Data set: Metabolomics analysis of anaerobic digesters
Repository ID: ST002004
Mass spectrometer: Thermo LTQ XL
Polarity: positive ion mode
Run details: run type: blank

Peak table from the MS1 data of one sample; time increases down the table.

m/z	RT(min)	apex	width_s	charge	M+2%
135.970	13.43	1.1e4	13	-	-
217.050	13.45	9.7e4	31	-	-
202.994	13.45	5.3e4	32	-	-
184.062	13.45	4.7e4	17	-	-
185.059	13.45	4.2e4	32	-	-
415.957	13.45	3.6e4	23	-	-
222.026	13.45	1.9e4	25	-	-
157.997	13.45	1.5e4	46	-	-
98.975	13.46	2.7e5	5	-	-
300.024	13.46	7.1e4	23	-	-
299.986	13.46	5.4e4	14	-	-
143.019	13.46	3.1e4	13	-	-
429.929	13.46	2.7e4	25	-	-
107.031	13.46	2.5e4	27	-	-
240.971	13.46	1.7e4	22	-	-
332.991	13.46	1.6e4	12	-	-
289.114	13.46	1.2e4	6	-	-
200.042	13.48	4.8e4	17	-	-
146.094	13.48	4.5e4	9	-	-
307.488	13.48	3.3e4	11	-	-
204.053	13.48	2.0e4	29	-	-
241.988	13.48	1.9e4	25	-	-
200.008	13.48	1.8e4	25	-	-
385.085	13.48	1.4e4	17	-	-
143.007	13.48	1.0e4	11	-	-
335.959	13.49	3.3e4	16	-	-
268.098	13.49	3.0e4	18	-	-
139.990	13.49	2.3e4	25	-	-
144.032	13.49	1.5e4	26	-	-
163.132	13.49	1.3e4	6	-	-
197.955	13.49	1.2e4	11	-	-
290.502	13.49	8.5e3	5	-	-
158.985	13.51	5.1e4	10	-	-
256.953	13.51	4.8e4	6	-	-
256.946	13.51	3.5e4	25	-	-
414.930	13.51	1.4e4	13	-	-
324.044	13.51	1.4e4	13	-	-
327.971	13.51	1.3e4	17	-	-
228.002	13.51	1.3e4	8	-	-
124.014	13.51	1.2e4	14	-	-
102.034	13.52	7.3e4	21	-	-
166.054	13.52	3.4e4	7	-	-
256.973	13.52	3.2e4	32	-	-
301.984	13.52	2.7e4	21	-	-
256.957	13.52	2.7e4	17	-	-
157.964	13.52	2.5e4	24	-	-
325.072	13.52	2.2e4	9	-	-
114.091	13.52	2.1e4	9	-	-
161.967	13.52	1.8e4	35	-	-
240.975	13.52	1.8e4	19	-	-
204.994	13.52	1.8e4	17	-	-
202.073	13.52	1.6e4	20	-	-
261.048	13.52	1.3e4	6	-	-
214.014	13.54	4.1e4	33	-	-
202.000	13.54	3.1e4	20	-	-
199.004	13.54	1.8e4	25	-	-
317.005	13.54	1.6e4	14	-	-
196.004	13.55	2.1e5	32	-	-
176.996	13.55	1.0e5	32	-	-
143.994	13.55	4.9e4	18	-	-
146.099	13.55	3.0e4	11	-	-
276.933	13.55	2.5e4	20	-	-
418.947	13.55	2.2e4	31	-	-
302.012	13.55	1.7e4	25	-	-
98.975	13.57	2.1e5	9	-	-
150.094	13.57	6.2e4	34	-	-
271.940	13.57	5.2e4	24	-	-
203.040	13.57	4.7e4	20	-	-
139.986	13.57	2.0e4	28	-	-
258.960	13.57	1.4e4	31	-	-
183.024	13.57	1.2e4	8	-	-
146.094	13.58	2.9e4	5	-	-
223.010	13.58	2.7e4	28	-	-
200.009	13.58	1.8e4	8	-	-
361.519	13.58	1.7e4	15	-	-
233.540	13.58	1.6e4	5	-	-
194.766	13.58	1.3e4	54	-	-
207.489	13.58	1.0e4	9	-	-
365.478	13.58	1.0e4	5	-	-
268.034	13.58	1.0e4	6	-	-
77.004	13.58	9.6e3	11	-	-
139.999	13.60	4.4e4	12	-	-
286.106	13.60	2.9e4	26	-	-
143.019	13.60	2.1e4	18	-	-
181.024	13.60	1.9e4	9	-	-
130.059	13.60	1.2e4	8	-	-
124.087	13.61	2.0e4	16	-	-
201.997	13.61	1.8e4	36	-	-
141.998	13.61	1.7e4	19	-	-
219.008	13.61	1.5e4	10	-	-
151.096	13.62	2.0e4	33	-	-
159.959	13.62	1.2e4	16	-	-
386.079	13.62	1.0e4	8	-	-
312.967	13.64	9.7e4	31	-	-
124.024	13.64	8.9e4	8	-	-
200.042	13.64	3.5e4	20	-	-
185.021	13.64	2.6e4	25	-	-
242.030	13.64	2.6e4	14	-	-
400.974	13.64	1.6e4	11	-	-
242.527	13.64	1.5e4	6	-	-
206.939	13.64	1.4e4	11	-	-
434.922	13.65	2.3e4	32	-	-
193.143	13.65	1.6e4	7	-	-
177.007	13.65	1.2e4	11	-	-
166.116	13.65	1.1e4	13	-	-
335.946	13.65	9.3e3	6	-	-
98.975	13.68	1.8e5	4	-	-
164.107	13.68	1.2e5	23	-	-
183.549	13.68	2.7e4	26	-	-
197.007	13.68	1.7e4	21	-	-
242.985	13.68	1.6e4	8	-	-
269.490	13.68	1.6e4	4	-	-
283.018	13.68	1.5e4	13	-	-
162.005	13.68	1.4e4	32	-	-
186.049	13.68	1.2e4	10	-	-
372.880	13.68	1.1e4	13	-	-
154.977	13.70	1.9e5	32	-	-
219.023	13.70	1.1e4	5	-	-
181.032	13.70	1.1e4	5	-	-
81.520	13.71	1.7e5	21	-	-
268.103	13.71	4.9e4	14	-	-
256.952	13.71	3.9e4	26	-	-
158.983	13.71	3.9e4	25	-	-
369.508	13.71	3.7e4	13	-	-
301.984	13.71	2.7e4	11	-	-
256.949	13.71	2.5e4	9	-	-
196.902	13.71	2.4e4	24	-	-
139.997	13.71	2.1e4	11	-	-
333.975	13.71	2.0e4	8	-	-
296.989	13.71	1.9e4	25	-	-
176.004	13.71	1.6e4	11	-	-
139.993	13.71	1.6e4	11	-	-
368.104	13.71	1.5e4	15	-	-
111.020	13.71	1.3e4	12	-	-
142.023	13.71	1.2e4	12	-	-
512.931	13.71	1.1e4	11	-	-
391.225	13.71	9.3e3	7	-	-
214.998	13.73	4.1e4	34	-	-
338.930	13.73	2.2e4	25	-	-
174.042	13.73	2.2e4	13	-	-
74.097	13.73	1.2e4	6	-	-
158.991	13.73	1.1e4	10	-	-
331.961	13.74	2.3e4	25	-	-
219.013	13.74	1.9e4	12	-	-
256.969	13.74	1.8e4	5	-	-
205.038	13.74	1.7e4	12	-	-
178.994	13.74	1.7e4	24	-	-
255.990	13.74	1.3e4	7	-	-
162.527	13.74	1.2e4	9	-	-
109.973	13.74	8.6e3	5	-	-
200.036	13.76	2.1e4	12	-	-
200.036	13.76	1.7e4	23	-	-
158.992	13.76	1.6e4	18	-	-
61.007	13.76	1.5e4	28	-	-
98.975	13.77	1.9e5	16	-	-
140.000	13.77	3.7e4	10	-	-
336.954	13.77	1.7e4	18	-	-
77.004	13.77	8.6e3	8	-	-
200.031	13.79	3.6e4	23	-	-
109.978	13.79	2.7e4	19	-	-
240.971	13.79	1.6e4	6	-	-
147.113	13.79	1.5e4	40	-	-
240.999	13.79	1.2e4	10	-	-
143.008	13.79	1.2e4	12	-	-
183.024	13.79	8.6e3	8	-	-
111.039	13.80	1.0e4	7	-	-
164.103	13.82	5.5e4	16	-	-
242.029	13.82	1.8e4	7	-	-
82.022	13.82	1.8e4	13	-	-
208.013	13.82	1.4e4	8	-	-
186.049	13.82	8.3e3	7	-	-
175.001	13.83	2.0e5	10	-	-
200.032	13.83	3.3e4	31	-	-
172.988	13.83	2.8e4	28	-	-
135.102	13.83	1.1e4	8	-	-
164.079	13.84	1.7e4	5	-	-
325.069	13.84	1.6e4	10	-	-
204.994	13.84	1.5e4	14	-	-
277.980	13.84	9.1e3	6	-	-
153.520	13.86	1.3e4	11	-	-
418.947	13.86	1.2e4	15	-	-
129.491	13.86	9.8e3	10	-	-
164.106	13.87	1.2e5	11	-	-
114.091	13.87	2.9e4	18	-	-
164.049	13.89	3.4e4	152	-	-
178.994	13.89	1.4e4	5	-	-
77.004	13.89	1.0e4	9	-	-
254.956	13.89	1.0e4	10	-	-
146.980	13.89	9.6e3	7	-	-
164.171	13.90	3.6e4	156	-	-
75.100	13.90	2.5e4	16	-	-
164.140	13.90	2.1e4	10	-	-
174.042	13.90	1.9e4	22	-	-
318.981	13.90	9.2e3	4	-	-
146.093	13.92	4.3e4	18	-	-
211.007	13.92	1.3e4	14	-	-
200.018	13.93	7.9e4	15	-	-
286.107	13.93	3.1e4	5	-	-
256.973	13.93	2.9e4	10	-	-
86.517	13.93	2.8e4	28	-	-
277.478	13.93	2.5e4	11	-	-
170.128	13.93	1.5e4	7	-	-
99.531	13.93	1.1e4	10	-	-
100.112	13.93	1.1e4	6	-	-
354.058	13.93	1.0e4	6	-	-
197.007	13.93	1.0e4	6	-	-
102.034	13.95	3.2e4	33	-	-
206.939	13.95	2.0e4	14	-	-
187.944	13.95	1.4e4	9	-	-
164.106	13.96	1.6e5	13	-	-
158.985	13.96	3.9e4	24	-	-
383.098	13.96	1.4e4	16	-	-
175.118	13.98	3.2e4	20	-	-
86.517	13.98	2.6e4	18	-	-
286.129	13.98	1.2e4	7	-	-
325.073	13.99	2.6e4	40	-	-
183.548	13.99	2.0e4	11	-	-
81.988	13.99	1.7e4	15	-	-
305.588	13.99	1.5e4	16	-	-
158.989	13.99	1.1e4	8	-	-
286.975	13.99	8.9e3	11	-	-
196.918	14.01	1.7e5	21	-	-
268.097	14.01	5.9e4	11	-	-
98.965	14.01	1.6e4	13	-	-
193.143	14.02	1.5e4	16	-	-
242.029	14.02	1.2e4	5	-	-
139.999	14.04	2.4e4	15	-	-
242.527	14.04	1.9e4	7	-	-
158.002	14.04	1.3e4	41	-	-
240.974	14.04	1.3e4	18	-	-
228.494	14.04	1.2e4	12	-	-
350.907	14.04	1.1e4	12	-	-
130.156	14.04	1.1e4	7	-	-
205.038	14.04	1.1e4	17	-	-
157.965	14.04	8.2e3	14	-	-
164.104	14.05	5.4e4	13	-	-
222.026	14.05	2.0e4	36	-	-
164.089	14.05	2.0e4	23	-	-
208.557	14.06	4.8e4	21	-	-
286.105	14.06	2.0e4	9	-	-
212.087	14.06	1.9e4	24	-	-
162.534	14.06	1.1e4	6	-	-
164.107	14.08	1.4e5	13	-	-
164.140	14.08	3.8e4	17	-	-
150.094	14.08	3.3e4	17	-	-
191.022	14.08	2.6e4	8	-	-
165.116	14.08	2.4e4	44	-	-
260.489	14.08	1.7e4	18	-	-
139.992	14.08	1.5e4	24	-	-
199.982	14.08	1.5e4	25	-	-
200.064	14.08	1.4e4	23	-	-
188.973	14.08	1.3e4	20	-	-
482.049	14.08	1.2e4	11	-	-
195.903	14.08	1.2e4	9	-	-
100.112	14.08	9.0e3	14	-	-
146.094	14.09	3.7e4	6	-	-
178.125	14.09	3.3e4	19	-	-
140.006	14.09	1.6e4	21	-	-
88.075	14.11	3.0e5	44	1	-
196.901	14.12	2.5e4	16	-	-
183.548	14.12	2.0e4	6	-	-
118.984	14.12	1.6e4	16	-	-
199.999	14.12	1.5e4	7	-	-
242.030	14.12	1.1e4	6	-	-
98.975	14.14	9.5e4	11	-	-
200.019	14.14	7.1e4	11	-	-
307.488	14.14	3.0e4	4	-	-
167.110	14.14	2.5e4	18	-	-
200.042	14.14	2.4e4	6	-	-
164.125	14.14	1.9e4	8	-	-
170.128	14.14	1.6e4	21	-	-
211.518	14.14	1.5e4	10	-	-
218.974	14.14	1.3e4	20	-	-
316.960	14.15	4.6e4	11	-	-
296.966	14.15	1.7e4	28	-	-
158.999	14.15	1.6e4	20	-	-
199.180	14.15	1.4e4	30	-	-
164.129	14.15	1.4e4	10	-	-
164.130	14.15	1.3e4	11	-	-
391.284	14.15	1.0e4	4	-	-
288.117	14.17	2.5e4	48	-	-
326.067	14.17	2.1e4	6	-	-
289.113	14.17	1.5e4	25	-	-
129.491	14.17	1.5e4	17	-	-
268.103	14.18	4.5e4	65	-	-
304.907	14.18	2.3e4	24	-	-
101.071	14.18	1.5e4	34	-	-
269.100	14.18	1.4e4	5	-	-
463.926	14.18	1.3e4	6	-	-
256.959	14.18	1.2e4	17	-	-
196.908	14.18	1.1e4	6	-	-
192.554	14.18	1.0e4	6	-	-
200.035	14.20	1.8e4	4	-	-
222.152	14.20	9.4e3	11	-	-
158.154	14.20	8.5e3	9	-	-
81.520	14.21	1.0e5	23	-	-
164.140	14.21	3.3e4	14	-	-
238.948	14.23	1.5e4	10	-	-
164.129	14.23	1.4e4	12	-	-
60.063	14.24	1.8e4	11	-	-
174.041	14.24	1.7e4	15	-	-
164.091	14.24	1.2e4	6	-	-
172.988	14.24	1.1e4	10	-	-
98.965	14.26	1.6e4	9	-	-
160.515	14.26	1.1e4	8	-	-
326.068	14.27	2.6e4	15	-	-
294.929	14.27	8.5e3	9	-	-
325.072	14.30	2.7e4	12	-	-
149.117	14.30	1.3e4	29	-	-
130.993	14.30	1.1e4	7	-	-
164.107	14.31	1.6e5	11	-	-
98.975	14.31	1.1e5	10	-	-
200.019	14.31	6.7e4	15	-	-
164.080	14.31	3.3e4	7	-	-
286.119	14.31	3.2e4	35	-	-
286.106	14.31	2.4e4	14	-	-
151.096	14.31	2.2e4	12	-	-
195.122	14.31	1.4e4	7	-	-
266.960	14.31	1.2e4	11	-	-
149.023	14.31	1.0e4	20	-	-
384.930	14.33	3.2e4	9	-	-
166.114	14.33	3.0e4	56	-	-
107.031	14.33	2.7e4	30	-	-
143.994	14.33	2.4e4	8	-	-
81.988	14.33	1.8e4	21	-	-
124.024	14.33	1.4e4	7	-	-
167.048	14.33	1.2e4	12	-	-
267.967	14.33	1.1e4	4	-	-
449.217	14.33	1.1e4	7	-	-
109.479	14.33	1.1e4	12	-	-
185.059	14.33	1.0e4	10	-	-
158.980	14.34	1.1e4	6	-	-
221.022	14.34	1.1e4	18	-	-
89.079	14.34	9.0e3	4	-	-
86.517	14.36	2.6e4	17	-	-
188.973	14.36	2.2e4	8	-	-
183.548	14.36	1.9e4	25	-	-
305.589	14.36	1.5e4	9	-	-
200.010	14.36	1.4e4	12	-	-
211.518	14.36	1.3e4	8	-	-
109.978	14.37	5.3e4	10	-	-
59.061	14.37	2.0e4	6	-	-
139.990	14.37	1.8e4	32	-	-
354.059	14.37	1.6e4	19	-	-
369.506	14.37	1.6e4	6	-	-
350.906	14.39	1.4e4	26	-	-
146.980	14.39	1.2e4	11	-	-
306.085	14.39	8.9e3	8	-	-
256.973	14.40	3.9e4	10	-	-
268.097	14.40	3.7e4	11	1	-
286.107	14.40	2.7e4	14	-	-
198.950	14.40	1.7e4	29	-	-
241.049	14.40	1.6e4	12	-	-
196.907	14.40	1.3e4	4	-	-
256.927	14.40	1.3e4	28	-	-
100.112	14.40	1.1e4	6	-	-
77.004	14.40	9.6e3	16	-	-
278.921	14.40	9.4e3	4	-	-
165.107	14.42	4.1e4	4	-	-
158.985	14.42	3.7e4	11	-	-
335.946	14.42	1.8e4	26	-	-
377.007	14.42	1.8e4	23	-	-
415.957	14.42	1.7e4	10	-	-
195.902	14.42	1.5e4	11	-	-
158.993	14.42	1.5e4	13	-	-
296.425	14.42	1.3e4	4	-	-
255.989	14.42	1.3e4	25	-	-
335.958	14.42	1.1e4	13	-	-
124.095	14.42	1.0e4	7	-	-
274.937	14.42	8.5e3	4	-	-
124.087	14.45	2.5e4	13	-	-
256.945	14.48	2.5e4	26	-	-
141.113	14.48	1.3e4	17	-	-
164.106	14.49	1.4e5	7	-	-
193.143	14.49	2.2e4	23	-	-
338.968	14.49	1.6e4	42	-	-
210.505	14.49	1.3e4	16	-	-
256.956	14.49	1.3e4	11	-	-
90.526	14.51	3.7e4	25	-	-
114.091	14.51	2.6e4	51	-	-
151.096	14.51	1.8e4	12	-	-
221.022	14.51	1.4e4	8	-	-
168.123	14.51	9.9e3	12	-	-
88.075	14.52	3.0e5	20	-	-
183.047	14.52	1.1e5	30	-	-
256.974	14.52	3.0e4	6	-	-
170.128	14.52	1.4e4	7	-	-
294.929	14.52	8.7e3	8	-	-
59.061	14.53	2.2e4	6	-	-
139.497	14.53	1.5e4	7	-	-
205.955	14.53	8.9e3	7	-	-
222.152	14.55	1.0e4	7	-	-
256.953	14.56	2.5e4	25	-	-
222.026	14.56	1.1e4	23	-	-
162.534	14.56	1.0e4	8	-	-
247.454	14.58	6.4e4	52	-	-
512.895	14.58	4.8e4	15	-	-
326.449	14.58	4.0e4	22	-	-
158.984	14.58	3.8e4	10	-	-
339.484	14.58	2.9e4	22	-	-
